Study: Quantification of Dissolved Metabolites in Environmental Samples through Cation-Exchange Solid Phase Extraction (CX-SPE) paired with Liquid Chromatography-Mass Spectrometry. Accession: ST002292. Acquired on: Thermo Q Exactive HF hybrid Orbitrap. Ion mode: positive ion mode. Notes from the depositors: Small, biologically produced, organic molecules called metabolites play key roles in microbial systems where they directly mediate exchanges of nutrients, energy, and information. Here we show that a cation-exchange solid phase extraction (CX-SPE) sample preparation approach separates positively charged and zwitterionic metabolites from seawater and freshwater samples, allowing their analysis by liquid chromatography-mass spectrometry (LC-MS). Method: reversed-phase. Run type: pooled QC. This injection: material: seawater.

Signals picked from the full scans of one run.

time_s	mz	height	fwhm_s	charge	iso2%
449	164.067	8.5e5	147	-	-
449	241.228	1.7e6	3	1	-
449	218.152	1.0e6	3	1	-
449	196.170	1.1e8	3	1	1
449	391.332	2.0e6	3	1	3
449	259.178	8.4e5	3	1	-
452	123.041	1.2e6	13	-	-
452	336.196	9.9e5	3	1	-
453	123.049	1.6e6	111	-	-
458	104.031	7.7e5	165	-	-
458	198.185	1.9e7	3	1	1
460	167.549	1.9e6	2	2	-
461	176.554	9.6e5	3	-	-
461	275.093	1.2e6	5	-	-
461	262.582	9.8e5	5	2	-
461	274.591	8.6e6	6	-	-
461	196.048	3.1e6	6	2	-
461	253.576	2.6e6	6	1	-
461	294.603	2.0e6	5	2	-
461	197.067	1.2e6	2	-	-
461	275.589	9.9e5	5	-	-
461	340.608	7.7e5	4	-	-
462	361.116	3.3e6	5	-	-
462	380.631	9.0e5	4	2	-
462	466.659	1.2e6	3	2	-
462	339.604	1.3e7	4	2	-
462	368.104	2.6e6	4	2	-
462	259.148	7.9e5	4	-	-
463	214.089	7.8e8	3	1	5
463	118.065	1.5e8	3	1	-
463	446.146	5.3e7	4	2	-
463	158.027	4.2e7	3	1	3
463	552.687	3.8e7	3	2	-
463	141.001	2.6e7	3	1	4
463	95.050	1.7e7	3	1	-
463	659.228	7.2e6	3	2	-
463	215.090	6.2e6	3	-	-
463	339.069	5.1e6	6	1	6
463	438.157	5.0e6	3	2	-
463	282.076	4.4e6	4	2	-
463	231.116	2.9e6	4	1	-
463	427.172	2.9e6	2	1	11
463	275.088	2.9e6	6	-	-
463	511.125	2.9e6	4	1	9
463	215.087	2.6e6	3	-	-
463	380.095	2.5e6	6	-	-
463	199.054	1.9e6	3	1	6
463	544.698	1.8e6	3	2	-
463	340.602	1.7e6	4	2	-
463	236.072	1.7e6	4	1	-
463	449.154	1.5e6	3	1	-
463	439.155	1.3e6	3	1	-
463	352.630	1.1e6	4	-	-
463	213.282	1.1e6	2	-	-
463	277.098	1.0e6	4	1	-
463	182.027	8.7e5	4	1	-
463	370.067	8.4e5	7	-	-
463	724.207	7.8e5	3	1	-
463	360.118	2.6e7	4	2	-
463	447.144	6.8e6	4	2	-
463	454.132	1.8e6	3	2	-
463	448.142	1.6e6	3	2	-
463	361.617	1.3e6	5	-	-
463	552.152	1.0e6	4	-	-
463	214.901	9.0e5	2	-	-
463	362.114	9.0e5	4	2	-
463	255.116	8.3e5	3	-	-
463	714.178	8.0e5	4	1	41
463	542.123	1.0e6	5	1	-
464	352.129	2.3e6	5	1	-
464	361.121	1.3e6	5	-	-
464	274.090	3.5e7	6	-	-
464	266.101	2.4e6	6	2	-
464	276.086	8.0e5	5	2	-
465	188.062	3.2e7	7	2	-
465	208.575	1.0e7	7	2	-
465	319.054	4.2e6	7	1	5
465	180.073	2.3e6	4	2	-
465	167.549	2.0e6	5	2	-
465	189.060	1.6e6	4	2	-
465	278.027	4.8e6	7	1	5
468	276.015	1.5e6	12	-	-
469	143.040	9.7e5	99	-	-
471	97.992	5.9e6	322	-	-
473	123.041	1.1e6	10	-	-
473	255.159	2.0e6	3	1	-
474	125.986	2.2e6	273	1	-
477	226.180	1.8e6	4	1	-
477	244.191	1.6e6	4	1	-
477	206.154	1.5e6	3	1	-
479	118.087	1.0e6	552	-	-
480	149.023	2.6e6	5	1	-
480	177.055	1.2e6	4	1	-
480	223.097	8.8e5	4	1	-
482	145.035	8.0e5	210	-	-
483	190.541	9.7e5	3	2	-
490	182.136	7.6e5	77	-	-
492	239.107	8.4e5	3	1	-
493	225.196	9.6e6	21	1	1
497	123.041	1.1e6	57	-	-
502	154.990	2.7e6	372	-	-
503	239.110	2.9e6	3	1	4
503	200.572	7.4e5	3	2	-
506	228.196	2.5e6	9	1	-
511	172.170	8.0e5	3	1	-
511	276.015	2.5e6	7	1	9
517	167.013	1.1e7	405	-	-
520	233.154	1.6e6	3	1	-
522	237.091	8.2e6	3	1	1
522	255.102	6.1e6	3	1	1
522	208.568	1.5e6	3	2	-
523	314.212	8.7e5	6	1	-
525	235.076	2.2e6	3	1	-
525	253.086	1.2e6	3	1	-
526	269.154	2.6e6	6	-	-
529	274.274	9.5e5	7	-	-
537	314.185	9.2e5	3	1	-
539	228.105	2.8e6	3	1	4
539	237.128	2.2e6	3	1	1
539	265.123	1.4e6	3	1	-
539	283.133	1.0e6	3	1	-
542	274.274	1.1e7	4	1	1
543	123.041	1.1e6	61	-	-
543	230.248	9.0e5	4	1	-
546	382.057	1.9e6	4	1	8
546	393.286	7.6e5	3	1	-
553	290.269	1.3e6	4	1	-
561	139.018	1.3e7	390	-	-
562	164.067	1.0e6	386	-	-
564	241.174	9.9e5	9	-	-
564	283.133	1.5e6	3	1	-
564	265.123	1.0e6	3	1	-
573	460.270	4.5e6	3	1	4
573	415.212	3.3e6	3	1	4
573	432.239	3.2e6	3	1	4
585	352.306	7.9e5	3	1	-
585	317.211	1.7e6	3	1	2
586	396.332	8.8e5	3	1	-
597	317.211	1.1e6	6	1	-
600	238.615	8.8e5	3	2	-
600	315.196	4.8e6	3	1	2
607	302.306	1.4e6	3	1	-
610	102.536	2.8e6	411	-	-
613	123.041	9.6e5	216	-	-
617	297.058	2.2e6	5	1	16
617	116.053	1.3e6	5	1	4
628	235.170	8.0e5	3	1	-
633	432.260	9.1e5	4	1	3
634	405.054	8.8e5	10	-	-
638	104.031	8.4e5	399	1	-
638	163.075	7.3e5	7	-	-
639	102.034	3.1e7	418	-	-
644	405.054	9.3e5	5	1	38
645	302.154	1.7e6	3	1	-
647	295.227	8.3e5	6	1	-
654	482.406	7.5e5	3	1	4
655	313.144	2.9e6	3	1	3
655	149.023	2.0e6	4	1	-
655	358.202	1.3e6	3	1	2
655	335.126	7.4e5	3	1	-
655	438.379	9.9e5	4	1	4
657	394.353	8.6e5	4	1	-
661	252.139	1.3e6	3	2	-
670	306.291	7.9e5	10	-	-
678	306.291	1.6e6	4	1	2
697	208.039	4.0e6	429	-	-
700	198.011	8.8e5	462	-	-
712	420.332	1.2e6	3	1	3
712	425.288	9.7e5	3	1	3
717	94.046	1.0e6	412	-	-
717	180.044	3.3e6	401	-	-
735	406.217	1.7e6	3	1	5
735	382.311	2.8e6	3	1	4
738	284.295	2.1e6	3	1	1
738	110.020	4.3e6	409	-	-
741	123.049	2.5e6	437	-	-
741	122.547	2.2e7	437	-	-
751	310.311	3.1e6	6	1	2
762	228.196	8.4e5	4	1	-
763	338.342	9.5e5	15	1	-
775	312.326	1.1e6	5	-	-
776	338.342	2.6e6	3	1	2
784	250.188	1.8e6	3	2	-
784	338.342	5.4e7	3	1	3
784	111.039	3.4e6	353	-	-
784	675.676	9.5e5	2	1	12
789	364.357	1.4e6	4	1	3
807	366.373	1.0e6	3	1	4
814	92.037	9.3e5	402	-	-
814	366.373	7.8e5	4	1	6
832	531.408	9.5e5	3	1	7
855	536.166	9.3e5	3	1	23
864	537.536	1.4e6	4	1	7
876	532.440	6.4e6	3	1	5
876	537.395	3.4e6	3	1	5
876	515.413	3.3e6	3	1	5
876	560.471	1.7e6	3	1	6
878	512.504	1.1e6	5	1	6
885	565.567	1.1e6	4	1	7
891	663.454	1.5e6	3	1	10
891	680.480	1.3e6	3	1	12
891	708.512	7.4e5	3	1	14
914	540.535	9.4e5	6	1	7
941	100.113	5.0e6	460	-	-
1077	225.196	2.8e6	230	-	-
1078	111.092	3.3e7	1	-	-
1078	112.087	1.3e7	1	1	5
1078	97.076	8.9e6	2	-	-
1078	151.098	4.8e6	2	1	6
1078	128.118	2.9e6	1	1	-
1078	138.102	2.9e6	2	1	-
1078	150.102	2.7e6	2	-	-
1078	113.107	2.6e6	1	1	-
1078	165.113	2.4e6	2	-	-
1078	114.103	1.5e6	1	-	-
1078	99.092	1.5e6	1	-	-
1078	152.118	1.4e6	1	-	-
1078	190.108	1.3e6	2	1	-
1078	140.118	1.0e6	1	-	-
1078	139.123	9.4e5	1	-	-
1078	154.134	9.0e5	1	-	-
1078	194.140	8.9e5	1	-	-
1078	166.134	8.4e5	1	-	-
1078	129.102	8.2e5	1	-	-
